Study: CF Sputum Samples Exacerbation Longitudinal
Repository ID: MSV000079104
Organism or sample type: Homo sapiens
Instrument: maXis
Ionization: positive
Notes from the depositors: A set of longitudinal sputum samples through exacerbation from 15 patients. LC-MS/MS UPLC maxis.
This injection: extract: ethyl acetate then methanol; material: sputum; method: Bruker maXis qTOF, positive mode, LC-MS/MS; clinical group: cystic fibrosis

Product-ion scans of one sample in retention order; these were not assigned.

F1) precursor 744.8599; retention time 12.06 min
540.8943/1000;
226.9558/917;
742.5724/913;
472.9066/861;
336.9316/700;
469.9373/557;
184.0757/552;
404.9205/543;
270.9861/535;
474.9418/522;
608.8932/457;
362.9265/443;
265.9715/413;
262.1822/313

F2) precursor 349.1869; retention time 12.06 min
349.1869/1000;
304.1525/194;
218.0464/171;
284.1065/165;
288.1530/127;
303.1953/121;
287.0561/57

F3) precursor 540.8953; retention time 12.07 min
200.9552/1000;
135.0037/206;
284.2877/188;
158.9694/179;
226.9531/139;
298.9169/117;
538.5884/108;
538.8896/108;
539.3563/103;
336.9295/102;
382.9938/96;
129.9880/95;
277.1455/93;
270.9888/91

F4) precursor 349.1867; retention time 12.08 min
349.1845/1000;
277.1422/226;
331.1860/203;
291.1437/153;
347.2134/126

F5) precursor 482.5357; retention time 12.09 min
482.5318/1000;
129.9881/275;
350.9668/271;
254.2906/267;
219.1056/239;
240.1348/219;
281.9303/219;
236.1454/215;
275.1645/211;
208.9509/203;
329.2422/203;
349.1593/183;
465.5153/179;
230.9356/175

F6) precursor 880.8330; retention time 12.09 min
226.9536/1000;
610.9308/356;
540.9026/329;
608.8758/312;
677.8592/255;
265.9633/223;
430.9268/199;
809.8769/199;
270.9859/193;
404.9172/193;
610.8936/193;
158.9642/187;
742.5765/184;
283.0274/181

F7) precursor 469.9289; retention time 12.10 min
129.9880/1000;
200.9537/709;
158.9647/534;
226.9561/507;
314.8695/453;
197.9809/372;
312.8703/372;
430.1039/372;
380.8819/344;
426.2206/344;
433.1387/338;
409.4930/324;
123.0426/318;
198.9865/297

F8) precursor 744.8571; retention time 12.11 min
184.0754/1000;
200.9561/786;
336.9304/614;
226.9528/609;
265.9643/382;
270.9804/348;
333.9566/314;
294.9417/282;
742.5773/269;
158.9690/248;
684.5190/248;
404.9448/230;
540.8969/205;
405.9327/176

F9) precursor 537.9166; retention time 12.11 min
200.9560/1000;
197.9769/919;
226.9624/868;
282.3014/846;
129.9905/721;
377.9474/478;
402.8391/463;
150.1268/441;
123.0382/419;
201.9593/419;
158.9640/397;
90.9761/375;
264.2843/368;
133.9777/360

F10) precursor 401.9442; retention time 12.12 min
129.9892/1000;
265.9628/333;
228.9080/289;
193.0822/279;
197.9760/270;
132.9890/265;
221.1223/255;
299.0787/255;
179.0710/230;
226.9607/230;
283.2638/230;
400.3918/225;
158.9633/211;
271.0730/181

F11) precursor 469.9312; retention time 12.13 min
129.9895/1000;
226.9548/826;
197.9736/626;
193.0269/426;
273.1939/387;
158.9673/361;
227.9993/342;
265.9888/342;
137.0613/323;
172.1171/316;
326.3110/316;
342.1257/316;
442.4160/303;
282.3080/277

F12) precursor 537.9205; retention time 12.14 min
200.9547/1000;
129.9899/657;
226.9587/535;
265.9630/421;
197.9779/351;
282.2846/277;
162.9450/236;
90.9742/218;
300.8952/210;
135.0013/203;
158.9639/196;
244.9855/196;
198.9641/181;
495.2426/181

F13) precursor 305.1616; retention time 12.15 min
305.1595/1000;
91.0579/593;
212.2396/458;
246.1457/181;
257.1665/171

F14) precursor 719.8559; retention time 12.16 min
226.9541/1000;
184.0762/945;
242.9295/440;
378.9087/422;
185.0773/413;
243.9498/404;
446.9038/385;
158.9694/372;
166.0668/372;
362.9346/358;
200.9493/339;
313.0006/321;
336.9275/298;
352.9291/289

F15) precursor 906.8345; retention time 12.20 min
430.9195/1000;
362.9335/799;
226.9542/646;
498.9083/603;
566.9003/397;
634.8878/243;
768.6025/208;
227.9556/199;
572.9825/143;
294.9389/134;
410.8675/132;
636.8903/127;
499.8940/122;
240.1965/120

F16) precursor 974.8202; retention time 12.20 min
430.9204/1000;
566.8958/506;
226.9547/485;
702.8727/392;
362.9303/386;
498.9052/319;
768.5974/281;
879.6676/251;
242.9269/228;
634.8807/222;
363.9384/208;
158.9684/205;
567.9044/205;
723.8697/205

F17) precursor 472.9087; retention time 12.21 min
200.9584/1000;
135.0050/799;
158.9647/475;
471.3283/279;
134.8799/242;
314.2518/242;
226.9530/234;
165.0936/213;
172.1144/209;
265.9596/209;
270.9715/209;
210.0801/197;
357.2042/197;
129.9880/188

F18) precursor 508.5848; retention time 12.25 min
508.5878/1000;
373.1650/149;
174.9379/141;
303.2057/135;
375.1013/133;
163.0721/123;
371.1699/121;
207.1052/115;
218.9201/112;
201.9622/110;
135.0002/108;
208.9469/108;
454.4944/106;
135.0533/104

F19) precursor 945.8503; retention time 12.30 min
226.9541/1000;
430.9131/441;
200.9481/318;
608.8892/318;
605.9128/314;
537.9265/306;
676.8530/298;
944.0109/294;
603.2393/273;
338.0007/261;
540.9008/229;
158.9717/224;
736.7991/216;
401.9499/212

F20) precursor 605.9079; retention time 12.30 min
200.9557/1000;
265.9644/705;
226.9562/580;
282.3199/427;
135.0025/321;
603.4906/263;
357.2455/245;
298.9238/237;
158.9657/230;
197.9717/204;
534.8640/204;
436.8827/201;
129.9865/197;
483.5318/197

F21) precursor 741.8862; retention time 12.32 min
226.9541/1000;
336.9282/880;
683.4922/507;
684.5080/398;
295.9480/353;
158.9659/331;
184.0811/301;
294.9355/290;
398.1673/290;
498.8987/282;
683.5087/263;
200.9539/259;
656.8937/259;
266.9634/241

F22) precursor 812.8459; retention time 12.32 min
150.1286/1000;
226.9527/394;
472.9081/377;
404.9247/359;
430.9145/289;
265.9637/269;
401.9448/211;
362.9245/207;
200.9567/203;
336.9291/200;
743.5578/200;
359.1816/192;
270.9824/174;
540.8929/174

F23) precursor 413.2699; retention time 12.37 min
150.1297/1000;
221.0157/359;
151.1307/353;
235.1342/347;
142.9576/335;
135.0025/318;
140.9611/312;
107.0098/306;
171.0144/306;
174.1307/288;
158.9633/271;
193.1237/247;
411.2791/224;
338.1287/194

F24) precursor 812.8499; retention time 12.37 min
150.1291/1000;
226.9545/374;
362.9248/217;
401.9381/197;
151.1290/178;
608.8832/168;
540.8964/163;
810.6028/159;
809.5785/153;
810.6593/134;
158.9633/126;
200.9594/126;
673.8908/126;
472.9071/121

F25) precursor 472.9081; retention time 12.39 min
135.0063/1000;
197.9793/339;
237.1085/333;
217.0630/328;
129.9878/322;
403.1667/316;
203.0071/311;
200.9552/305;
242.9210/305;
104.9956/282;
226.9547/282;
337.2035/260;
160.9771/249;
242.9336/249

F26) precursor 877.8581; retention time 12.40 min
226.9546/1000;
430.9194/752;
404.9305/425;
469.9303/381;
336.9311/324;
537.9258/302;
401.9507/289;
808.5845/289;
158.9695/273;
391.1890/248;
540.8929/241;
472.9151/238;
373.0612/232;
742.5905/232

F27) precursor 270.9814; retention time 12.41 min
135.0008/1000;
200.1026/433;
259.0914/417;
257.1314/346;
240.1718/268;
185.1214/189;
194.9533/47

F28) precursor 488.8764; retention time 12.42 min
226.9570/1000;
216.9220/380;
218.9201/303;
232.9330/274;
351.9838/274;
230.9394/269;
244.1110/260;
423.1692/260;
239.1305/250;
229.1035/245;
434.8864/245;
288.0922/236;
482.7794/236;
279.1104/226

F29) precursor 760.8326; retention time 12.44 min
226.9569/1000;
216.9251/770;
420.8854/615;
184.0723/508;
270.9846/460;
200.9575/444;
430.9026/406;
125.0019/396;
338.3483/396;
268.9441/342;
301.2129/342;
111.1186/337;
132.9890/337;
276.9468/337

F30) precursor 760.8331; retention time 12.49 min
226.9551/1000;
352.9006/673;
184.0736/435;
200.9561/373;
216.9273/327;
294.9422/315;
336.9337/285;
335.2293/273;
502.8778/269;
472.9171/261;
354.8929/258;
362.9383/258;
430.9183/250;
592.8340/246
